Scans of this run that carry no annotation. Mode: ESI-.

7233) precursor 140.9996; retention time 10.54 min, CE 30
85.897:95.0
100.165:100.0

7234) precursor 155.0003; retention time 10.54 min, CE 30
72.992:100.0
73.028:13.8
79.956:7.0

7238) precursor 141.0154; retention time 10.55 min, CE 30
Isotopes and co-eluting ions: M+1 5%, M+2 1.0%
70.579:77.6
91.343:84.8
94.772:100.0
122.720:82.8

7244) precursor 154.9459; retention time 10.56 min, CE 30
72.992:20.9
73.028:2.0
154.946:100.0

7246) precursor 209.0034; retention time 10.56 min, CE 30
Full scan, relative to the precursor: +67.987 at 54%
76.969:4.2
127.000:100.0
127.036:4.2
141.016:20.2

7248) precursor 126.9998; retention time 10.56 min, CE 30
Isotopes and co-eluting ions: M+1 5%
74.135:85.5
76.215:100.0
92.519:95.1
124.587:90.5

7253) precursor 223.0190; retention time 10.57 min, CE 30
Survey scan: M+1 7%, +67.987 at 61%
99.005:4.9
141.015:100.0
141.050:4.2

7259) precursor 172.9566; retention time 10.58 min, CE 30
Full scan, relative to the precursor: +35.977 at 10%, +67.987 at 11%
154.946:100.0
172.956:19.0

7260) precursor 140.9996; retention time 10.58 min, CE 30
93.442:90.2
101.744:75.9
114.387:100.0
122.727:92.7

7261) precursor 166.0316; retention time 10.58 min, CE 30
90.088:94.0
141.054:83.5
148.021:100.0
166.031:96.3

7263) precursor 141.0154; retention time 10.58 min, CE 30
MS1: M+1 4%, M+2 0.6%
71.995:67.0
79.975:76.3
87.052:80.9
94.079:100.0
100.955:71.7
116.854:76.8
123.925:94.4
130.978:73.3
139.134:86.8

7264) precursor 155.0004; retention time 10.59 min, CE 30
72.992:100.0
73.028:7.3
116.927:5.5

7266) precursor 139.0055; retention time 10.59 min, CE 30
96.959:100.0
139.006:24.7

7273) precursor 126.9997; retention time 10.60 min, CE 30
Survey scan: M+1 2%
72.512:100.0
78.414:98.8

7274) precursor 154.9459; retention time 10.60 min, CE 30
72.992:20.4
73.028:4.5
154.946:100.0

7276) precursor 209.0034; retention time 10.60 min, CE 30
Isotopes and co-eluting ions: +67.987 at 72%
76.969:4.3
127.000:100.0
141.015:19.6

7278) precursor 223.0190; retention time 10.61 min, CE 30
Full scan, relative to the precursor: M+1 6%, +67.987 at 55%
99.005:5.3
141.015:100.0

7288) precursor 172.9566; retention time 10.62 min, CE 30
154.946:100.0
172.957:19.9

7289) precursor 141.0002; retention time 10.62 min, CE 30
79.036:90.5
80.115:79.0
85.098:88.7
85.868:90.3
91.880:83.8
98.903:80.8
101.024:92.6
103.977:100.0
105.085:85.7
105.962:84.9
109.861:90.0
122.908:79.2
127.990:73.7

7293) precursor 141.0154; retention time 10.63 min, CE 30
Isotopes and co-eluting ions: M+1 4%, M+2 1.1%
96.151:91.5
96.160:93.6
102.996:91.3
110.414:100.0

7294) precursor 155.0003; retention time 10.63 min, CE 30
72.992:100.0
73.028:6.2
143.117:4.1

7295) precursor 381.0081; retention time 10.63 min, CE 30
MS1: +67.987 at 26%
174.991:16.5
217.002:100.0
217.038:8.2

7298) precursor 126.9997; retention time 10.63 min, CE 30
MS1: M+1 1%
88.001:97.6
92.328:98.8
93.038:100.0

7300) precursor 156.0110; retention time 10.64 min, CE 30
79.980:4.8
92.049:46.4
156.011:100.0

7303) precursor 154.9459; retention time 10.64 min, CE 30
72.992:21.2
73.028:2.0
94.979:1.6
154.946:100.0

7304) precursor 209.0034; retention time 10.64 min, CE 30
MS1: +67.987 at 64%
127.000:100.0
141.015:23.3
166.982:4.5
191.056:4.2
201.143:4.1

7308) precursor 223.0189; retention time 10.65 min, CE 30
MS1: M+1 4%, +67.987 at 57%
99.005:4.3
141.015:100.0

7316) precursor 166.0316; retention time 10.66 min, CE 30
151.063:84.3
164.016:80.0
166.030:100.0

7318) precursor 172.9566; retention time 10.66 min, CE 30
154.946:100.0
172.956:18.9

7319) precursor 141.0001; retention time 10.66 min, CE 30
75.324:74.8
112.678:100.0
117.262:96.0

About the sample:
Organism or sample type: Homo sapiens
Mass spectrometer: Thermo Q Exactive Plus Orbitrap
Sample: time: time point 15; material: jejunum lumen supernatant; method: CSH, negative mode; factor: Time point 15
Dataset: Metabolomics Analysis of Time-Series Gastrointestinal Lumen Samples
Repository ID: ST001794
